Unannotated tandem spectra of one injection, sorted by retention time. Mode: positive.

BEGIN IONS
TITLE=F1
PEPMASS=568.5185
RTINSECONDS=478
117.090 47
133.086 47
177.113 141
313.308 103
327.201 204
357.335 122
507.421 46
551.452 999
552.453 240
553.465 69
END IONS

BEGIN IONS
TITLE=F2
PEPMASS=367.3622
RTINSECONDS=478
133.101 44
145.100 91
147.117 48
159.116 71
365.136 999
365.194 52
END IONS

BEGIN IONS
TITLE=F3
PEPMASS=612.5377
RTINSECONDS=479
133.086 365
177.112 274
221.141 152
265.169 157
284.266 167
313.316 173
425.373 167
595.479 999
596.480 452
597.486 249
END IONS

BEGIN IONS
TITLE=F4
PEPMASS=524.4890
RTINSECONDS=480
133.085 116
177.112 77
283.175 168
313.308 68
357.339 64
507.424 999
508.430 316
509.433 55
END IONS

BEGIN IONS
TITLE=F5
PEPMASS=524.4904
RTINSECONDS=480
133.087 106
177.113 75
221.139 59
283.175 193
313.311 118
357.336 44
507.426 999
508.429 336
509.433 65
END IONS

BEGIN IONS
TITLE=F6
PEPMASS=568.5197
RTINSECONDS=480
133.087 160
177.111 76
265.169 47
313.311 130
314.312 68
327.204 135
357.339 94
551.452 999
552.454 282
553.461 85
END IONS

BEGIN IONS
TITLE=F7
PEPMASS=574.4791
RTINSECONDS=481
133.087 581
139.114 534
156.147 581
227.126 581
277.726 651
337.110 744
365.131 999
366.126 976
428.751 581
495.183 604
END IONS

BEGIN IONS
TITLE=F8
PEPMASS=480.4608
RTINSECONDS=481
133.086 130
177.113 78
239.150 229
313.310 92
463.400 999
464.402 287
465.406 70
END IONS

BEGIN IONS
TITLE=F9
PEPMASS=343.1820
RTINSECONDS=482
105.034 375
106.038 54
149.045 64
161.130 49
163.075 999
164.078 196
249.189 47
303.921 52
309.203 66
340.396 54
END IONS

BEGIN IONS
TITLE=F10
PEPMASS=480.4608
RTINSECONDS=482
133.086 140
177.112 95
239.148 250
313.311 68
463.399 999
464.402 262
465.404 59
END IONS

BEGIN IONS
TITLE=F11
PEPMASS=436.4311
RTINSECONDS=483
133.086 144
177.111 94
195.123 418
196.127 41
313.309 51
419.373 999
420.375 303
END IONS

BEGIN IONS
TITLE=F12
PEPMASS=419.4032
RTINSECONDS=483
107.070 81
133.087 529
134.087 75
151.094 174
169.201 75
177.112 115
195.123 999
196.125 137
277.073 75
337.098 202
END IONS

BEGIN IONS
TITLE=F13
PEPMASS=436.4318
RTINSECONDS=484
133.085 178
177.112 82
195.123 349
313.308 55
419.373 999
420.376 285
END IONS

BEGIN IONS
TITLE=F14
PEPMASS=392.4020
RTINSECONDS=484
89.060 53
133.086 250
151.097 962
152.100 136
225.260 58
313.311 43
375.346 999
376.349 226
END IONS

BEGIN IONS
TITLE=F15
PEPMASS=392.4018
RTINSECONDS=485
75.978 58
133.086 211
137.130 131
141.165 76
151.097 999
152.101 78
187.144 88
375.349 880
376.349 205
377.350 153
END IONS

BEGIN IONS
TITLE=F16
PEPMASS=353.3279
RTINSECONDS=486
107.969 916
125.086 957
130.984 957
141.128 874
151.096 999
278.016 832
313.099 874
314.292 916
331.298 791
351.217 957
END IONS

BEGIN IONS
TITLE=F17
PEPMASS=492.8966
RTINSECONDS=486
173.154 608
231.194 348
272.199 364
481.870 711
482.375 467
482.880 521
484.349 999
484.850 521
490.386 424
490.893 315
END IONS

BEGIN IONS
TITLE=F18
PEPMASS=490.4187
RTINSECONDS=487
115.111 275
117.093 206
173.152 329
214.152 163
231.198 216
243.177 252
481.872 999
482.372 319
484.354 246
484.845 169
END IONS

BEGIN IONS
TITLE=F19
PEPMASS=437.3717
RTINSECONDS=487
131.089 508
145.101 491
173.131 999
213.131 596
223.151 491
300.211 561
367.277 543
419.375 841
420.376 561
435.326 666
END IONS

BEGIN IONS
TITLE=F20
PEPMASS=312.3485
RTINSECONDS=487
105.033 356
149.059 999
161.095 218
165.086 247
171.115 218
177.123 198
257.177 188
269.860 188
282.200 228
310.309 178
END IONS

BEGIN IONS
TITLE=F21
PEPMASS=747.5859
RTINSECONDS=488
117.092 826
133.085 903
173.154 807
301.238 634
310.308 634
388.281 538
595.338 711
743.565 999
744.535 615
744.558 865
END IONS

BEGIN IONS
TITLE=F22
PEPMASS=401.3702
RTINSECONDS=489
109.064 293
110.109 283
128.063 313
143.081 323
215.865 262
291.270 928
292.270 343
355.174 283
383.322 323
399.313 999
END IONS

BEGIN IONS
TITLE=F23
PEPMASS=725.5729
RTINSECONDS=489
111.115 490
133.086 698
144.075 566
146.093 490
177.113 566
195.145 490
365.199 528
381.108 999
723.453 490
723.968 566
END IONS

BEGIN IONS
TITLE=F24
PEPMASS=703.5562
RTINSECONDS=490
102.069 47
133.086 85
163.076 58
343.157 40
365.137 999
366.139 111
700.515 51
END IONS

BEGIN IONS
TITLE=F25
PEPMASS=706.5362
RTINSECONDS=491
365.136 999
366.140 223
367.139 52
660.471 45
703.507 293
704.009 256
704.512 145
705.008 55
END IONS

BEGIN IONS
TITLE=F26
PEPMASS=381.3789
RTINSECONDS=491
105.072 324
117.072 331
131.082 317
133.101 549
145.100 999
147.115 535
159.117 887
228.179 331
241.196 457
255.206 338
END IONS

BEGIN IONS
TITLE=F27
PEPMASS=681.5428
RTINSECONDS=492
102.067 52
337.104 352
338.108 163
365.136 999
366.139 167
367.139 94
672.982 50
END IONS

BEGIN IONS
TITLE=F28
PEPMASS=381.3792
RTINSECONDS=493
105.070 969
111.116 646
119.085 545
133.104 868
145.101 777
147.117 656
159.115 979
241.194 999
255.206 808
283.246 555
END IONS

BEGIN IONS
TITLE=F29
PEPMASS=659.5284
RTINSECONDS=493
102.071 687
133.085 999
177.109 779
313.273 480
507.404 610
573.294 597
650.977 532
651.979 454
653.952 532
657.479 584
END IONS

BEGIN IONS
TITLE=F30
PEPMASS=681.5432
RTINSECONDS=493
133.086 59
337.106 553
338.108 132
365.136 999
366.138 289
367.143 42
679.567 45
END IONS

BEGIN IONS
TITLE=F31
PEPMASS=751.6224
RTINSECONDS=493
115.112 353
117.090 169
173.153 266
337.119 190
365.135 220
429.287 154
539.758 159
749.414 169
749.481 999
749.594 149
END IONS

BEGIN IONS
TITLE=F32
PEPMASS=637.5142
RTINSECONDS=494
124.081 368
133.085 800
177.112 432
317.709 297
501.338 297
515.386 290
628.955 652
629.460 999
631.427 609
634.448 397
END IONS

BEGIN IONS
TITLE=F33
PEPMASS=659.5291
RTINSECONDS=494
124.078 808
129.125 412
133.084 941
177.113 999
243.215 382
309.272 456
470.462 441
650.963 485
653.936 397
657.503 514
END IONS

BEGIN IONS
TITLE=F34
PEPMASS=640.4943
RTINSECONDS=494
133.087 104
177.112 143
559.416 83
628.956 121
629.455 111
629.954 89
637.466 999
637.969 637
638.471 462
638.969 188
END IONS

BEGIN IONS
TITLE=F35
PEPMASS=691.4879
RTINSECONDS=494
209.079 608
227.125 797
379.249 463
415.235 767
471.390 652
483.376 999
653.464 550
688.501 797
689.443 608
689.488 608
END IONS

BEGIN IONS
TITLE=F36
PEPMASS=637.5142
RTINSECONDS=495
133.087 691
321.171 470
325.205 426
559.411 823
628.956 735
629.463 632
629.957 705
631.431 999
634.465 500
635.446 852
END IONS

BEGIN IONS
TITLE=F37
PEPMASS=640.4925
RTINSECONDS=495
133.088 243
168.107 239
515.398 172
559.419 395
560.416 164
629.453 206
637.467 999
637.968 634
638.477 445
638.984 172
END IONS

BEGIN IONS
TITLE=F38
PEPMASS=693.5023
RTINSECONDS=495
107.084 740
171.097 906
227.132 703
397.218 684
399.226 629
415.239 629
416.239 795
655.471 851
690.501 647
691.445 999
END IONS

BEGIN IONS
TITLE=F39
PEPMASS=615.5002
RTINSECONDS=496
111.118 156
117.090 130
133.086 287
177.113 138
365.139 130
425.336 138
606.945 999
607.445 279
612.455 130
613.437 160
END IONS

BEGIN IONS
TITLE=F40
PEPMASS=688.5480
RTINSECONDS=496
125.093 353
227.129 999
397.219 923
398.227 241
415.232 859
416.238 465
483.367 951
484.373 493
653.464 987
654.463 510
END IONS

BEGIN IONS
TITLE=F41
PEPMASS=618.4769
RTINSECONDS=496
133.087 155
177.116 135
227.200 96
606.951 158
607.446 118
607.945 183
615.451 999
615.957 827
616.455 470
616.956 115
END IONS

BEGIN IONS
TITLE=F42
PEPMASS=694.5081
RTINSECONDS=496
118.965 574
125.092 574
171.135 999
196.124 574
383.333 624
455.371 674
458.972 599
546.364 599
691.450 974
692.516 849
END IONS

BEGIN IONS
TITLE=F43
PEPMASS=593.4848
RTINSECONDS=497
102.063 265
133.086 493
177.111 296
510.437 333
511.438 370
515.392 999
516.392 364
584.931 703
585.433 481
585.933 327
END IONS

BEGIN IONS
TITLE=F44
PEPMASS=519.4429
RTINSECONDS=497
173.153 425
231.193 156
269.718 183
299.234 103
510.890 999
511.394 427
511.896 116
513.369 407
513.869 203
517.347 89
END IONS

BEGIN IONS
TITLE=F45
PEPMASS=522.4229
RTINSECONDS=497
115.112 268
173.153 466
214.158 291
510.891 766
511.391 673
511.900 264
513.367 757
513.874 607
519.402 568
519.908 999
END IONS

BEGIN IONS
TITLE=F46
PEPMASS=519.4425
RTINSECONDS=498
115.112 297
173.152 292
231.198 166
243.176 162
298.739 148
510.892 999
511.392 794
511.896 141
513.364 397
513.869 315
END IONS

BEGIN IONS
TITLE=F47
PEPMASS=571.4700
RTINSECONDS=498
111.117 217
133.085 306
177.117 394
263.100 272
331.178 245
365.132 211
439.246 408
562.915 999
563.416 693
565.393 510
END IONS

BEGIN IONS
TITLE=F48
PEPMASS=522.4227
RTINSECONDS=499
115.111 316
173.154 831
214.156 323
510.890 999
511.393 954
513.370 786
513.873 566
514.372 347
519.407 470
519.906 714
END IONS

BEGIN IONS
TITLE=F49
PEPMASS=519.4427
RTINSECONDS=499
115.112 280
173.155 343
231.199 196
269.718 256
270.219 142
510.893 999
511.393 500
511.892 287
513.368 335
513.871 307
END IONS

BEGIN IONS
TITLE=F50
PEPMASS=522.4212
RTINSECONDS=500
115.111 360
173.152 772
272.198 256
510.892 625
511.393 645
513.366 999
513.872 485
519.402 700
519.908 410
520.410 394
END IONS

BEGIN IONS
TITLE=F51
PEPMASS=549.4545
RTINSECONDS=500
131.075 150
133.084 178
137.141 137
511.401 128
512.401 147
540.905 999
541.404 552
541.906 331
543.381 268
547.430 122
END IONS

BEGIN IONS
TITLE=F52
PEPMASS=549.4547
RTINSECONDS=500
133.085 181
227.128 172
245.141 225
341.304 204
511.401 237
540.901 999
541.406 455
541.902 222
543.383 277
543.876 216
END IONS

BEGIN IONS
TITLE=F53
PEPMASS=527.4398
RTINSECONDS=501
102.067 294
133.085 281
518.886 898
519.392 440
519.890 327
521.363 252
521.864 323
524.361 999
524.863 608
525.366 399
END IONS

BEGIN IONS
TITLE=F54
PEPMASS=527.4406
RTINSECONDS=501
133.086 178
510.374 123
518.890 999
519.392 409
519.889 375
521.368 446
521.870 175
524.362 310
524.863 661
525.366 178
END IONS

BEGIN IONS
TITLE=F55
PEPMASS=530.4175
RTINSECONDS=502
339.293 322
493.391 227
518.886 565
519.392 772
519.898 676
521.368 307
521.859 201
527.404 999
527.906 734
528.410 418
END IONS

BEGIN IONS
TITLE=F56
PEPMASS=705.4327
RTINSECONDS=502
142.938 58
185.131 44
365.134 999
366.138 183
585.435 107
586.445 44
587.456 47
703.491 44
END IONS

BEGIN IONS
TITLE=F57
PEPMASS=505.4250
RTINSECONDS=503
134.090 150
362.231 235
365.135 136
370.738 194
373.216 140
496.876 999
497.377 866
497.881 225
499.353 375
499.855 280
END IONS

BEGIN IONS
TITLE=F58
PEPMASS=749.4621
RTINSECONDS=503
173.153 487
231.196 461
269.722 756
270.221 371
270.721 640
629.460 999
630.455 563
640.463 435
746.555 614
746.652 371
END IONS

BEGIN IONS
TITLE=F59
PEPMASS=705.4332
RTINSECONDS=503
163.073 66
165.912 46
233.152 51
365.136 999
366.141 323
367.120 77
411.238 51
429.252 64
519.344 49
585.436 189
END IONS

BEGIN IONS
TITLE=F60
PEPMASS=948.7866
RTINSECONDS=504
133.083 547
221.137 547
331.153 571
365.146 571
609.388 642
651.570 595
931.700 999
932.709 714
933.701 832
945.590 690
END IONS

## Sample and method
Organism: Homo sapiens
Acquired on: maXis
Sample: material: skin swab
Study: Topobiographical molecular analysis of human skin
